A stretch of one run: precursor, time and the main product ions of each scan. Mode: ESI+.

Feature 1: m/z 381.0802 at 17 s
97.0285 1.8; 106.0410 1.8; 116.0724 9.0; 144.0873 3.3; 147.0436 2.3; 177.0110 2.5; 199.0118 2.6; 203.0533 4.3; 221.1249 2.0; 290.9855 1.9; 319.0603 2.5; 347.8299 2.0; 353.0894 2.3; 354.1188 1.8; 379.0521 3.4; 379.1606 3.2; 379.1953 3.5; 381.0785 100.0

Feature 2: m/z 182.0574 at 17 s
91.0530 7.1; 109.0238 11.8; 113.9627 3.7; 123.0467 7.7; 136.0077 10.8; 136.0783 17.8; 141.9583 9.8; 147.0135 10.1; 149.0317 5.4; 165.0513 14.1; 182.0590 100.0

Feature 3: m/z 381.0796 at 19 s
90.0564 2.8; 95.0479 4.0; 98.9840 2.5; 116.0681 16.2; 132.9804 3.0; 142.9957 3.0; 148.0365 2.4; 159.0456 2.8; 160.0594 2.5; 175.1163 2.4; 176.0415 2.4; 185.0275 2.6; 189.0575 3.3; 201.0176 3.0; 221.1222 3.4; 228.9423 3.5; 379.1331 4.2; 381.0784 100.0

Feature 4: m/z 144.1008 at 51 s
116.9663 8.2; 120.9815 5.6; 121.9662 5.1; 144.1004 100.0

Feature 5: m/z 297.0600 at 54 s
103.0043 10.5; 105.0322 100.0; 106.0371 6.8; 128.0658 8.5; 146.0575 4.8; 149.0928 6.1; 180.0293 7.5; 182.9681 5.1; 251.0549 6.8; 253.1220 10.5; 256.9398 6.1; 282.1301 8.5

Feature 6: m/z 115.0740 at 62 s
75.0243 7.9; 97.0641 38.5; 98.0636 6.5; 115.0730 100.0

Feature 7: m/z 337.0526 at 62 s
187.0188 9.7; 197.0407 5.9; 215.0115 4.2; 217.0513 11.1; 251.1829 8.3; 264.8752 5.2; 266.1307 7.3; 275.1117 5.6; 277.0759 7.6; 308.9756 9.7; 319.0392 7.6; 337.0528 100.0

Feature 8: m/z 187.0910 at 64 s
114.0044 9.0; 128.9488 16.4; 132.0962 8.7; 139.0813 7.1; 140.0671 4.9; 143.9987 7.6; 144.9544 7.9; 146.0508 7.1; 162.9635 7.9; 163.9380 24.6; 181.9743 10.1; 187.0934 100.0

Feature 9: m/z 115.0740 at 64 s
75.0210 2.2; 87.0779 2.9; 97.0619 42.6; 98.0680 4.2; 115.0747 100.0

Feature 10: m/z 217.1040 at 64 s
85.0637 8.7; 98.9750 8.2; 105.0330 18.1; 116.0516 7.4; 117.0856 7.4; 119.9822 4.5; 133.0130 8.7; 154.9293 7.4; 159.0142 9.2; 167.0445 6.5; 177.0097 11.2; 177.9800 5.0; 187.0732 4.5; 191.9959 6.2; 197.0332 6.2; 201.0371 7.4; 217.1053 100.0

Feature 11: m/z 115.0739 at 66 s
90.9441 3.6; 96.9962 5.3; 97.0629 56.0; 98.0722 2.5; 105.0373 3.3; 112.0270 2.8; 115.0743 100.0

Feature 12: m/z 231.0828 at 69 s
104.0275 8.8; 126.0421 11.3; 132.0999 9.5; 145.0424 7.4; 146.0471 13.8; 163.0715 11.0; 170.0897 10.2; 174.9917 4.2; 189.0421 8.1; 209.9386 6.7; 231.0811 100.0

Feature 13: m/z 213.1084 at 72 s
97.1010 7.4; 127.0350 11.3; 131.9703 7.4; 155.0223 11.3; 170.9105 5.4; 175.0962 8.6; 176.1370 6.2; 192.0377 9.3; 209.0972 12.5; 213.1072 100.0

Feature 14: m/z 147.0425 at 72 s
101.0675 13.4; 102.0529 6.5; 116.0781 8.4; 118.9400 6.1; 119.0434 8.0; 119.0568 13.4; 120.0521 6.1; 129.9728 5.4; 147.0425 100.0

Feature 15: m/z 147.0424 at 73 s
113.9581 8.3; 119.0449 36.1; 128.1417 14.8; 136.0316 10.5; 136.9508 11.9; 147.0437 100.0

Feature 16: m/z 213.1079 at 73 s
81.0702 8.1; 110.0682 7.8; 127.0388 8.1; 177.0484 6.0; 195.0535 5.7; 197.1246 9.3; 202.0895 7.5; 213.1085 100.0

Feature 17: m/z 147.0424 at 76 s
91.0548 20.7; 118.0581 3.8; 119.0488 16.3; 147.0428 100.0

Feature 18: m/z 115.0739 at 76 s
89.0323 0.8; 90.9463 2.7; 97.0637 52.0; 98.0676 5.3; 98.9284 0.6; 100.9401 1.4; 108.9557 1.1; 115.0739 100.0

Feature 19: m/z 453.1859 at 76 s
145.0537 4.3; 151.9696 4.1; 160.0755 40.0; 161.0787 7.3; 167.0596 8.5; 172.0965 5.3; 202.0793 9.2; 205.1386 6.8; 206.1360 5.3; 236.2992 4.7; 259.1013 6.0; 272.1436 6.4; 284.8181 4.5; 334.1342 5.5; 349.1821 4.1; 372.1029 5.1; 451.1983 5.3; 453.1896 100.0

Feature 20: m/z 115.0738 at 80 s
81.0586 3.0; 97.0631 73.6; 97.0990 1.1; 108.9585 3.0; 115.0733 100.0

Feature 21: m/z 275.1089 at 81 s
83.0508 17.7; 84.0443 14.6; 105.0302 13.6; 112.0743 13.6; 118.9409 12.6; 131.0788 13.6; 136.0729 14.6; 145.0969 15.7; 169.0003 14.6; 172.0972 14.1; 173.0966 12.6; 218.1040 20.2; 228.9991 13.1; 252.0205 19.7; 256.0614 16.2; 259.1151 14.1; 267.0004 14.1; 275.1101 100.0

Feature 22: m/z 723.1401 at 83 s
145.0215 13.0; 147.0456 6.9; 177.0529 71.8; 178.0568 9.0; 181.1187 6.3; 199.0390 11.3; 203.0007 6.7; 207.0370 6.1; 217.0479 6.3; 233.0271 30.9; 234.0398 8.1; 337.0511 27.8; 406.1406 8.3; 406.1761 10.7; 409.0733 100.0; 410.0794 16.1; 410.1913 6.7; 411.0797 10.2

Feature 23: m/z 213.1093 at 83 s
89.0600 8.3; 91.0547 4.9; 115.0707 7.6; 155.0768 7.1; 195.1539 6.1; 213.1096 100.0

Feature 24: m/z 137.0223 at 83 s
96.0172 7.3; 115.0653 9.1; 131.9756 11.3; 137.0226 100.0

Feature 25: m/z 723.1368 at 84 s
149.0572 3.5; 177.0534 17.7; 199.0386 8.3; 208.0591 4.9; 233.0255 16.9; 291.0004 3.6; 335.1194 4.1; 337.0511 17.8; 370.1030 4.6; 376.0905 3.7; 406.1061 4.7; 409.0747 100.0; 409.1893 6.1; 410.0801 11.5; 411.0097 3.6; 411.0716 6.6; 491.0853 3.7; 516.1636 3.6

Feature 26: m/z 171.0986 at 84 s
107.0836 8.5; 111.0352 8.9; 121.0568 13.3; 134.0566 14.0; 139.0464 7.0; 143.0735 10.7; 152.1413 8.5; 156.0916 8.5; 161.0338 14.4; 171.0976 100.0

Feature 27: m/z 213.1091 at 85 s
85.0266 3.8; 100.9438 2.1; 125.9848 2.0; 127.0312 3.2; 186.0733 3.8; 198.0351 3.1; 213.1082 100.0

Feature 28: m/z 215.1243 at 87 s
97.0592 3.1; 98.0653 2.5; 145.0844 2.7; 146.0556 1.5; 160.0731 2.9; 183.0411 4.3; 189.9902 3.4; 199.0213 2.6; 215.1235 100.0

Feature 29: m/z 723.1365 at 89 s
129.1047 6.7; 145.0294 9.5; 149.0937 8.0; 169.0257 6.7; 177.0532 37.0; 178.0632 9.5; 179.0530 7.7; 179.1109 10.3; 199.0253 7.7; 200.0384 9.5; 233.0245 25.8; 337.0506 35.9; 337.0925 6.5; 338.0585 6.0; 353.0051 6.5; 406.1726 9.2; 409.0759 100.0; 410.0812 15.7

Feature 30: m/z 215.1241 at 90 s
113.0617 2.6; 126.0405 3.6; 130.0715 4.2; 153.0914 3.2; 158.9990 3.9; 215.1250 100.0

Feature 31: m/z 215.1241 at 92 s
81.0332 0.9; 95.0861 1.0; 127.0379 0.7; 129.0485 1.1; 137.0585 0.8; 155.0891 0.6; 157.0861 0.7; 158.9883 0.6; 181.1238 0.8; 195.0744 0.8; 213.1150 0.8; 215.1237 100.0

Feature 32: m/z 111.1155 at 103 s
83.0838 10.9; 84.0874 1.7; 87.0013 3.0; 96.0044 2.5; 111.1156 100.0

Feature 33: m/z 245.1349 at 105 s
86.0962 14.8; 87.0968 3.5; 98.9718 9.8; 111.1192 6.5; 173.0433 10.7; 177.0589 5.9; 188.9905 4.4; 199.1772 5.9; 201.0371 6.8; 205.0810 6.2; 211.0371 13.6; 229.0423 5.6; 243.1612 3.3; 245.1337 100.0

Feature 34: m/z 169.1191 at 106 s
93.0680 20.5; 123.1160 7.6; 139.0331 11.0; 140.1028 9.5; 151.1193 6.8; 169.1222 100.0

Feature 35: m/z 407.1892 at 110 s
91.0654 6.8; 105.0338 6.1; 146.1094 9.0; 158.9992 5.4; 162.0519 22.5; 167.0755 9.7; 177.0605 11.9; 205.0791 5.4; 208.1470 5.6; 229.1366 5.6; 233.0255 9.7; 243.0860 5.6; 245.9880 5.9; 278.1660 5.4; 279.0385 7.2; 346.1906 6.1; 349.1877 17.8; 407.1893 100.0

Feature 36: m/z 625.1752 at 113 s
303.0500 52.7; 319.0773 49.2; 325.0717 87.4; 337.0700 50.1; 339.0852 44.0; 355.0797 96.1; 367.0808 100.0; 379.0769 38.8; 385.0907 50.8; 409.0871 58.6; 421.0955 37.2; 487.1196 54.7; 488.1268 38.2; 505.1340 63.4; 559.1411 45.0; 607.1666 84.8; 608.1638 47.6; 625.1677 54.1

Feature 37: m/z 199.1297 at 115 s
93.0713 9.1; 95.0830 5.1; 125.0221 9.7; 125.0971 8.2; 127.0774 6.2; 138.0597 4.8; 139.0724 6.5; 142.9759 6.0; 158.9626 7.1; 168.9671 9.7; 172.0686 4.8; 181.0033 5.4; 181.0793 3.1; 181.1171 5.1; 183.1374 11.1; 199.1300 100.0

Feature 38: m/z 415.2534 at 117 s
89.0574 100.0; 90.0681 11.6; 107.0707 11.6; 127.0318 18.5; 133.0843 87.3; 134.0850 18.1; 135.0264 10.9; 147.0761 10.1; 153.1247 11.2; 166.0624 11.2; 177.1119 44.2; 212.0883 10.1; 217.0202 12.0; 221.1417 20.7; 265.1615 13.0; 271.0247 10.5; 278.0794 12.0; 395.9895 10.9

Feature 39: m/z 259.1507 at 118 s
105.0665 6.1; 121.0291 8.8; 128.1274 5.2; 144.0423 5.8; 145.1232 5.2; 159.0891 8.8; 164.0940 13.0; 173.0995 11.0; 174.0927 5.0; 191.0174 6.4; 199.0456 5.5; 201.0900 6.1; 219.0780 5.8; 223.0968 5.2; 237.0335 6.6; 243.0897 4.7; 251.0881 7.7; 259.1514 100.0

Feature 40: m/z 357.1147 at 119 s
127.0400 11.0; 147.0410 12.0; 164.0563 5.6; 177.1142 7.8; 185.0824 10.5; 203.0471 9.6; 219.1206 9.3; 221.1201 7.1; 228.1302 5.1; 231.0971 6.6; 238.1069 5.6; 284.1665 6.9; 289.0538 12.0; 295.1091 5.1; 313.1293 10.5; 314.1168 5.4; 341.2099 13.2; 357.1136 100.0

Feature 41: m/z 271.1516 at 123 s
84.9555 4.6; 86.0954 2.8; 93.0541 3.4; 94.0726 3.3; 115.0849 3.9; 121.1013 2.6; 133.0431 4.1; 164.1151 3.1; 171.1348 4.3; 181.0839 3.3; 191.0177 2.5; 211.0772 3.4; 231.0609 3.1; 245.1503 4.1; 247.0858 3.8; 261.0298 2.8; 269.1376 3.3; 271.1487 100.0

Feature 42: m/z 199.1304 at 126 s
81.0651 8.0; 105.0703 18.3; 107.0849 17.9; 108.0888 8.0; 110.0486 13.0; 123.0698 10.7; 125.0560 9.4; 129.0730 9.4; 129.9639 14.3; 141.0870 9.4; 143.0876 9.8; 147.1049 7.1; 169.1123 13.0; 173.0352 6.7; 181.1333 7.1; 183.1149 8.0; 183.1425 11.2; 199.1303 100.0

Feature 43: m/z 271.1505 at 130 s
99.0486 0.7; 105.0701 1.0; 115.0507 1.0; 117.0513 1.0; 153.0730 1.0; 162.0622 1.5; 169.0488 1.5; 173.0623 1.6; 190.0309 1.0; 197.0203 1.7; 213.1490 1.0; 219.0972 1.2; 229.0801 1.4; 247.0874 0.9; 252.0903 1.8; 267.0358 0.7; 269.1271 0.8; 271.1500 100.0

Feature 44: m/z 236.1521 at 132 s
112.9873 17.5; 138.0594 9.4; 152.1146 6.8; 157.0993 8.9; 162.9769 7.3; 164.0990 14.6; 172.0355 8.6; 172.0883 8.1; 173.0997 100.0; 174.1035 9.7; 179.1024 8.1; 182.1051 23.5; 191.1003 6.3; 201.0754 24.3; 219.0626 10.4; 219.0912 11.2; 221.1374 6.5; 236.1557 13.6

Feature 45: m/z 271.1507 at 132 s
95.0827 1.2; 142.0599 1.2; 145.1175 0.9; 154.0750 1.5; 159.0654 1.2; 169.0623 0.8; 172.0264 1.0; 219.0164 1.2; 226.0636 0.7; 242.0943 0.7; 244.0564 1.6; 247.0851 4.0; 248.0885 1.0; 269.1445 1.5; 269.2496 0.8; 271.1506 100.0

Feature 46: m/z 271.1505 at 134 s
93.0699 0.7; 133.1035 1.5; 135.1086 0.9; 148.0797 0.7; 172.1247 1.0; 174.9897 0.8; 181.0682 1.0; 227.0663 1.1; 229.0759 0.7; 229.1093 0.8; 230.0395 1.1; 245.1042 0.8; 247.0795 2.5; 249.0132 0.8; 271.1502 100.0

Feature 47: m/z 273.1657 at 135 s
99.0423 0.6; 149.0623 0.5; 153.0664 0.6; 170.0715 0.8; 176.9973 0.6; 180.1125 0.6; 181.1204 0.6; 215.1115 0.7; 218.1025 0.8; 227.0908 0.9; 256.1416 0.7; 271.1008 0.5; 271.1496 14.0; 273.1655 100.0

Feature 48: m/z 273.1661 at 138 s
271.1508 18.1; 273.1660 100.0

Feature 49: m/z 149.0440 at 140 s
75.0247 17.7; 91.0636 6.5; 131.9991 4.8; 133.0123 56.4; 137.0102 6.2; 149.0421 100.0

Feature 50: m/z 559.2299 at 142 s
87.0538 6.7; 127.0336 8.0; 145.0247 35.5; 149.0577 20.4; 160.0760 11.0; 176.0429 7.3; 177.0526 100.0; 179.0717 9.4; 190.0358 8.7; 191.1219 10.3; 193.1683 11.9; 201.0520 7.3; 207.0625 39.9; 208.0714 9.4; 273.1082 6.7; 556.2479 10.3; 557.1790 8.5; 559.2346 56.2

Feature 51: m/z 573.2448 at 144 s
145.0983 5.9; 146.0571 4.1; 160.0748 5.7; 167.0747 3.9; 173.0508 3.5; 175.0410 4.8; 178.0595 4.4; 205.1364 5.5; 207.0632 14.3; 208.0664 3.9; 219.0732 3.4; 220.1331 3.4; 313.0659 5.2; 325.1218 5.6; 366.1322 10.3; 570.3159 21.3; 571.3135 7.7; 573.2449 100.0

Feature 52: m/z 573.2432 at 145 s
130.0639 10.6; 145.0537 10.9; 147.0398 29.0; 160.0386 11.6; 160.0749 33.4; 207.0632 11.6; 208.0775 11.3; 275.0924 10.2; 309.1100 10.6; 324.1191 11.3; 366.1320 10.6; 369.1093 12.6; 398.0556 11.6; 403.1421 11.3; 449.2122 10.2; 570.3098 72.0; 571.3275 15.0; 573.2427 100.0

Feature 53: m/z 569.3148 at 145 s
162.0584 12.0; 169.0769 9.5; 176.0430 10.0; 177.0206 10.8; 177.0531 22.8; 185.0623 17.4; 201.1217 12.0; 207.0664 19.5; 243.1617 13.3; 244.1255 11.2; 245.1030 10.0; 255.0880 9.5; 263.1146 10.4; 313.0589 11.6; 329.2185 13.7; 384.2188 10.0; 387.2119 17.4; 569.3104 100.0

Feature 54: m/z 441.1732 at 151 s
121.0625 12.5; 132.0241 13.4; 149.0569 13.0; 151.1214 12.5; 179.0711 13.0; 185.1097 11.6; 255.1641 15.6; 289.0475 12.1; 322.1662 13.4; 323.2605 13.4; 326.2359 18.3; 363.1039 13.4; 381.0844 17.0; 397.1901 13.8; 407.0611 13.4; 426.1934 11.6; 439.0855 43.3; 441.1727 100.0

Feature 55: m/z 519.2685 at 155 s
93.0684 12.5; 121.0957 13.0; 130.0580 10.5; 143.0721 7.3; 145.0573 6.6; 148.0731 12.5; 160.0744 72.1; 188.0797 6.8; 191.1206 18.0; 284.0618 6.8; 293.1442 6.6; 300.0741 7.9; 313.0684 12.3; 315.0132 6.6; 355.1444 7.0; 361.0880 9.9; 362.0757 7.3; 519.2695 100.0

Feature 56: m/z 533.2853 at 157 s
127.0376 13.2; 134.0459 5.0; 147.0370 5.1; 150.0681 5.4; 160.0718 11.3; 177.0538 5.8; 191.1250 4.7; 207.0612 10.1; 242.9784 4.4; 251.1586 4.5; 270.0632 5.6; 301.1179 4.8; 317.0297 4.7; 435.2173 5.8; 438.5245 5.4; 517.3140 7.5; 531.2520 5.6; 533.2890 100.0

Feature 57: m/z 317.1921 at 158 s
105.0307 5.6; 121.0938 5.3; 124.0795 7.9; 133.0896 9.0; 155.0830 6.1; 172.9675 5.8; 197.1460 9.3; 215.1172 6.1; 229.1546 6.1; 253.1133 5.0; 273.1236 6.1; 298.0475 5.8; 299.0412 6.1; 301.1472 5.0; 302.0394 7.1; 315.1833 11.1; 315.2189 7.7; 317.1913 100.0

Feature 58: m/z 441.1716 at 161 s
147.0408 8.9; 159.0910 5.9; 177.1101 5.5; 203.0577 5.9; 206.1250 5.1; 219.1010 4.9; 221.0859 5.3; 245.0643 6.8; 247.0908 5.3; 287.2180 5.1; 289.0479 16.5; 356.1688 6.1; 397.1817 12.9; 399.1884 5.5; 403.3337 7.0; 423.1788 6.1; 439.1555 12.9; 441.1726 100.0

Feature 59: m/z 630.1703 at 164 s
85.0282 18.5; 153.0164 38.5; 177.0529 31.2; 195.0319 15.3; 269.2087 10.7; 303.0869 100.0; 304.0882 16.1; 307.2690 11.1; 325.0725 12.4; 331.0989 28.1; 359.0439 20.7; 465.1310 16.6; 475.0969 12.6; 476.1199 22.9; 477.1506 10.7; 483.1151 12.4; 627.3519 21.1; 630.1730 12.2

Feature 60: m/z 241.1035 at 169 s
140.9487 3.4; 151.0750 3.4; 159.1026 3.3; 164.9808 4.0; 211.0728 3.3; 221.1120 3.3; 223.1321 4.5; 239.0109 2.6; 239.0871 2.0; 241.1010 100.0

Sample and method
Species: Citrus sinensis
Acquired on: maXis 4G
Sample: strain: Valencia orange; material: leaf; extract: ethanol
Project: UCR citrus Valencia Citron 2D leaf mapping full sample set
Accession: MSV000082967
